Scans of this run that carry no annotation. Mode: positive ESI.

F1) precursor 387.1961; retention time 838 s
387.1967 100.0
385.1855 48.3
385.2529 45.6
341.1897 11.4
82.9421 9.7
342.1857 9.7
165.0530 9.2
311.2058 9.2
123.0481 8.9
385.3388 8.9
111.0807 7.8
221.0743 7.8
182.0886 7.5
324.9603 7.5

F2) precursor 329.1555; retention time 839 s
329.1584 100.0
264.8922 15.7
80.9448 14.7
314.0876 12.9
263.8882 12.3
235.9003 10.5
137.0624 9.4
327.2043 9.2
294.2173 8.7
239.0905 7.3
197.0568 7.1
327.3784 7.1
117.9615 6.8
125.0231 6.8

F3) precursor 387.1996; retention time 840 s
387.1951 100.0
385.2599 40.6
341.1913 31.1
385.2012 16.8
209.0838 12.4
137.0592 11.1
217.0671 10.2
267.0927 9.8
127.1093 8.6
289.2969 8.3
350.8289 8.3
232.9249 7.9
165.0805 7.6
184.8847 7.6

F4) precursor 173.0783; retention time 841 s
173.0768 100.0
149.9399 19.9
87.0437 19.5
131.9314 11.5
151.9413 10.1
133.9334 8.8
114.8944 6.7
163.9773 6.7
169.9455 5.7

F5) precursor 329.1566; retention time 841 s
329.1577 100.0
80.9457 27.7
181.0869 19.2
99.0832 16.5
197.0780 15.4
159.1222 14.2
305.0100 11.9
311.1814 11.9
223.0473 11.5
252.9041 11.2
290.2170 11.2
295.0830 11.2
314.0863 10.8
326.1593 10.8

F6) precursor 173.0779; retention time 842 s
173.0769 100.0
149.9399 15.7
151.9379 12.7
87.0481 10.9
133.9271 8.6
169.9429 6.3
167.9457 5.6

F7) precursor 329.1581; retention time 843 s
329.1565 100.0
263.8911 17.5
156.1112 17.2
327.1353 14.1
327.3777 13.1
327.2167 12.1
207.1142 11.8
80.9490 11.5
127.9715 10.8
325.7050 10.4
285.9162 10.1
313.1726 9.8
283.1440 9.4
326.8322 9.4

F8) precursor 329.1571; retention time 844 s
329.1537 100.0
263.8885 17.6
281.8994 16.9
327.1816 13.1
212.8781 12.1
327.2009 11.2
111.0438 10.5
314.1818 10.5
197.1214 10.2
283.1482 9.9
124.0869 9.3
314.0883 9.3
80.9464 8.9
163.0756 8.9

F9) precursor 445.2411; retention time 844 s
445.2423 100.0
399.2353 24.5
121.1040 19.0
443.3362 16.6
272.9782 13.5
357.1861 10.4
157.1158 9.5
363.2082 9.5
405.8049 9.2
104.9907 8.9
301.1357 8.6
361.1345 8.6
427.2979 8.6
89.0613 8.0

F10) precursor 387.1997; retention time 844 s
387.1996 100.0
385.2555 23.6
385.1844 18.8
341.1907 18.5
165.0498 17.9
385.2217 16.7
179.1091 12.5
385.2882 10.7
105.0335 9.9
298.1389 9.9
370.1256 9.0
114.0885 8.1
348.7400 7.8
384.2874 7.8

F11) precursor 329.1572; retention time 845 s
329.1550 100.0
314.0822 15.5
327.2458 12.6
235.8927 11.5
281.9107 11.5
183.0571 10.8
192.8696 10.8
297.0855 10.8
84.0890 10.1
197.0757 10.1
232.9753 10.1
290.7896 10.1
207.1142 9.7
151.9397 9.4

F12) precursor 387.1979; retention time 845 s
387.2000 100.0
385.2546 91.1
385.1849 32.9
385.2963 26.0
80.9509 20.3
341.2001 18.3
291.1475 16.3
385.2176 15.0
327.1474 13.8
155.1415 13.0
201.0474 13.0
269.1173 12.2
270.7598 11.0
344.0393 11.0

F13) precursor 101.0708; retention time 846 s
101.0704 100.0
98.0062 7.6

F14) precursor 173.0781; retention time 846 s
173.0777 100.0
86.1085 10.1
87.0453 9.8
149.9375 9.8
131.9314 6.0
155.0647 5.5
169.9436 5.5
167.9416 5.2
168.9433 5.2
133.9252 4.6

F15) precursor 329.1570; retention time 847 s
329.1566 100.0
80.9487 32.2
327.2112 17.8
281.9020 13.1
212.9916 11.7
264.8927 11.1
263.8864 10.7
272.0895 9.7
161.0169 8.7
248.8628 8.4
194.8670 8.1
314.0670 8.1
121.0641 7.7
207.1216 7.7

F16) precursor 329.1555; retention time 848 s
329.1588 100.0
283.1524 20.6
80.9482 17.7
91.0582 7.8
327.2169 7.8
288.9214 7.4
327.2527 7.4
327.1411 6.3
230.8966 6.1
287.0544 6.1
105.0630 5.8
84.0796 5.6
290.8342 5.2
305.1327 5.2

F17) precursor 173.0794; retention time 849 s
173.0778 100.0
131.9275 20.7
87.0444 17.2
149.9397 16.1
164.9483 11.2
128.1030 9.8
112.0560 9.1
84.0444 8.4
151.9390 8.4
108.9144 8.1
166.9524 7.7

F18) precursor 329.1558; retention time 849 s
329.1573 100.0
327.2126 12.5
262.9035 11.6
207.1255 11.1
79.8807 8.6
208.8697 8.4
170.8802 7.7
327.1380 7.2
213.0973 7.0
231.0204 6.7
145.0266 6.5
235.8977 6.0
270.2794 6.0
263.8876 5.8

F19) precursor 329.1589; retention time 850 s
329.1608 100.0
327.2163 52.0
283.1491 19.1
269.8157 14.7
327.1518 14.2
295.1978 13.3
293.9174 12.4
185.0337 12.0
153.0544 11.1
173.1328 11.1
137.0555 10.7
207.1274 9.8
211.1976 9.3
327.2727 9.3

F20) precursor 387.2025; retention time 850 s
387.2022 100.0
385.2510 26.1
385.2993 13.9
385.1783 12.6
283.1396 8.7
351.1993 8.5
255.1187 8.1
169.0635 6.3
185.1186 6.3
339.3608 5.5
328.8350 5.2
342.1897 5.2
174.9125 4.8
381.8272 4.8

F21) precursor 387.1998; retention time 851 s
387.2007 100.0
385.2609 34.1
341.1929 14.6
123.0425 12.8
115.9659 8.9
80.9490 8.6
291.0084 7.9
343.1264 7.7
129.0505 7.4
267.2202 7.4
385.1903 7.4
196.0996 6.9
385.1421 6.9
82.9441 6.7

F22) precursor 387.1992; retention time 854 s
387.1992 100.0
385.2533 23.6
341.1833 10.4
385.1774 9.5
139.0746 7.6
366.1978 6.0
324.7299 5.1
228.2227 4.9
297.1737 4.9
197.0777 4.8
271.1081 4.8
80.9466 4.6
176.0678 4.6
227.1895 4.6

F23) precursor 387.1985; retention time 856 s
387.2007 100.0
385.2538 50.3
80.9497 13.1
341.1895 7.4
183.0639 6.7
82.9442 6.6
385.1727 6.4
342.1964 6.2
322.8040 5.9
385.1042 5.9
187.0712 5.1
87.0403 5.0
278.1547 5.0
385.2087 5.0

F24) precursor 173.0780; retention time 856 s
173.0777 100.0
149.9425 14.7
167.9505 14.4
149.9222 9.3
169.9497 7.7
150.9753 6.1
154.9320 6.1
87.0424 5.1
116.9744 5.1
127.9524 4.8
132.9790 4.0

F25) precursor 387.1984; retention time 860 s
387.1995 100.0
385.2581 37.5
329.1506 10.0
385.1799 7.1
175.0423 6.8
236.2641 6.6
206.8956 6.2
304.2262 6.0
198.0569 5.5
181.0855 5.3
341.1845 5.3
177.1325 5.2
321.8945 5.2
339.3245 5.2

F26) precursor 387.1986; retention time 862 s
387.1991 100.0
385.2604 41.6
385.2027 11.5
341.2044 10.9
323.1214 6.1
198.9719 5.7
320.9565 5.2
343.9001 5.2
352.1989 5.2
341.1582 5.0
194.0066 4.6
80.9499 4.4
161.0231 4.0
244.9795 3.8

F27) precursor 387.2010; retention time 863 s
387.1983 100.0
385.2580 26.2
80.9483 13.9
385.2086 9.9
198.8660 9.6
341.1898 9.4
328.9262 8.1
117.0712 7.6
183.0645 7.4
175.0176 7.2
212.1363 6.7
327.1498 6.7
99.0450 6.5
268.9771 6.3

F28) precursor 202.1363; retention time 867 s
120.0574 100.0
131.9750 7.1
133.9718 7.0
151.9802 6.8
161.0887 6.2
161.9709 6.2
91.9380 5.9
121.0542 5.7
178.9878 5.5
80.9498 4.9
179.9852 4.9
115.9662 4.0
115.9798 3.7
177.9772 3.7

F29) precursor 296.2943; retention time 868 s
296.2919 100.0
226.9509 26.9
100.0765 19.4
140.9028 14.8
93.0346 13.4
214.1411 13.4
229.0176 13.4
137.1331 13.0
250.0301 13.0
252.8598 12.5
100.1126 11.6
180.0428 11.6
254.2870 11.6
279.1882 11.1

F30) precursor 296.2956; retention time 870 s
296.2948 100.0
80.9481 16.2
216.1216 14.6
254.2823 13.6
229.9590 12.1
197.0608 10.5
109.0999 9.5
98.1046 7.9
111.1149 7.9
113.0633 7.9
201.1649 7.9
231.0724 7.9
235.1210 7.9
252.8746 7.6

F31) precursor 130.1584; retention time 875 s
130.1591 100.0
97.0069 6.5
108.0123 6.3
106.0141 4.6

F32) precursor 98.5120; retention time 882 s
96.0095 100.0
97.0093 89.4
87.0045 55.3
88.0049 24.5
89.0072 10.9
77.9984 8.3
74.9372 6.7
90.0100 6.7
89.9520 4.7
90.9448 3.9
96.1026 3.9

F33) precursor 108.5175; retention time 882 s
98.0137 100.0
96.0089 66.4
87.0047 66.2
95.0146 48.7
86.0079 26.0
106.0156 17.7
97.0098 17.4
98.9516 15.4
99.0128 12.6
77.9984 8.1
90.0607 8.1
105.0158 6.6
88.9127 5.8

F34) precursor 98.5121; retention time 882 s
96.0102 100.0
97.0092 51.7
87.0039 39.5
77.9984 7.8
88.0057 5.1
93.0021 3.5
78.9983 2.9

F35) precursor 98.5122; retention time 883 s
96.0091 100.0
87.0046 78.2
97.0095 58.4
88.0047 18.9
90.9477 7.2
95.0113 6.6
77.9999 6.0
86.0062 3.6
78.9984 2.3
96.0804 2.1
74.9372 1.9
92.9470 1.8
89.0064 1.6
87.0974 1.5

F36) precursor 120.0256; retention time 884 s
97.0132 100.0
108.9646 34.7
108.0128 28.8
111.0227 28.8
106.0212 25.6
114.9832 23.8
78.9297 20.1
111.9663 17.4
100.0165 15.5
117.0266 15.1
112.9825 14.6
113.9630 14.6
114.0191 14.6
84.9979 14.2

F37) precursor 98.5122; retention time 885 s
87.0042 100.0
97.0099 88.9
96.0087 75.7
88.0043 21.2
90.9478 9.5
77.9986 5.5
95.0123 3.8
86.0062 2.7
92.9505 2.4
78.9971 2.1
85.9170 2.0
87.1177 1.8
74.9391 1.6
96.1320 1.6

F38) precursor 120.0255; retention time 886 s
97.0153 100.0
113.9641 53.4
114.0208 52.6
106.0139 50.0
111.9668 40.5
78.9297 39.7
90.9032 31.9
108.0184 31.0
110.0091 29.3
85.0082 28.5
111.0197 28.5
109.0113 25.0
112.0172 25.0
78.9417 24.1

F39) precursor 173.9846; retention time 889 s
173.9821 100.0
155.9756 79.9
150.9662 68.8
149.9372 56.4
151.9360 50.9
160.9892 50.0
167.9495 49.1
132.9611 35.5
133.9293 32.9
169.9914 30.3
159.9673 25.6
169.9510 18.8
115.9670 17.9
131.9306 17.1

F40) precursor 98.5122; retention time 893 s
96.0094 100.0
87.0042 78.1
97.0093 6.1
90.9477 5.7
77.9999 3.8
95.0113 3.7
86.0068 3.5
88.0041 2.2
87.1111 1.2

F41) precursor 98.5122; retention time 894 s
96.0091 100.0
87.0044 77.3
77.9997 4.8
97.0105 4.5
90.9482 3.5
86.0072 2.7
95.0115 1.2
88.0011 1.1
82.9968 1.1

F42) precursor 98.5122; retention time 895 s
96.0094 100.0
87.0045 77.8
97.0103 5.2
95.0117 3.9
90.9491 3.7
86.0060 2.9
77.9982 2.5
88.0042 2.2
77.0039 1.0

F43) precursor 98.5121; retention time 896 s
96.0094 100.0
87.0044 95.0
90.9484 6.8
95.0117 6.5
77.9990 3.4
86.0063 3.0
97.0087 2.7
88.0061 2.2
88.9500 1.1

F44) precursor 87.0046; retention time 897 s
87.0043 100.0
85.0326 13.3

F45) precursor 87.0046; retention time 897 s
87.0049 100.0
77.9989 4.9
84.9599 2.1
85.0816 1.3
76.9985 1.2
82.9988 1.2
83.9211 1.0
76.9559 0.9

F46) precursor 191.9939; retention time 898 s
150.9702 100.0
173.9857 80.9
132.9555 39.1
167.9707 39.1
131.9733 37.3
171.9887 35.1
90.9465 34.7
168.9801 28.9
166.9840 26.2
151.9749 20.9
148.9735 20.4
168.9500 20.0
89.0633 18.2
166.0566 17.8

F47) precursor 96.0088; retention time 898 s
87.0048 100.0
96.0099 75.6
86.0065 44.4
90.9473 13.1
79.8773 2.7
92.0456 2.7
84.0175 2.7
82.0678 2.2
88.9504 2.0

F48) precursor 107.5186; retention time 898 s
87.0047 100.0
96.0097 67.7
86.0077 19.7
99.9479 18.3
90.9491 10.5
95.0113 10.4
105.0155 10.3
105.9354 3.0
100.9423 2.0
97.9327 1.9
97.0130 1.8
95.9825 1.7
89.9705 1.7
97.9540 1.5

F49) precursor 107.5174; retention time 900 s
87.0049 100.0
96.0095 75.0
86.0073 27.4
105.0154 13.1
95.0099 12.5
90.9482 12.2
99.9487 10.5
77.9995 8.9
99.0160 4.7
88.9513 2.9
97.9535 2.3
93.0164 1.7
74.9375 1.5
104.0166 1.3

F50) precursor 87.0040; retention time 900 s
87.0045 100.0
78.0002 6.3
76.9987 1.8
84.9611 1.8
84.9428 1.4
85.0746 1.0
81.9377 1.0

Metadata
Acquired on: maXis
Run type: blank
Data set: CalTech murine model autism study
Tags: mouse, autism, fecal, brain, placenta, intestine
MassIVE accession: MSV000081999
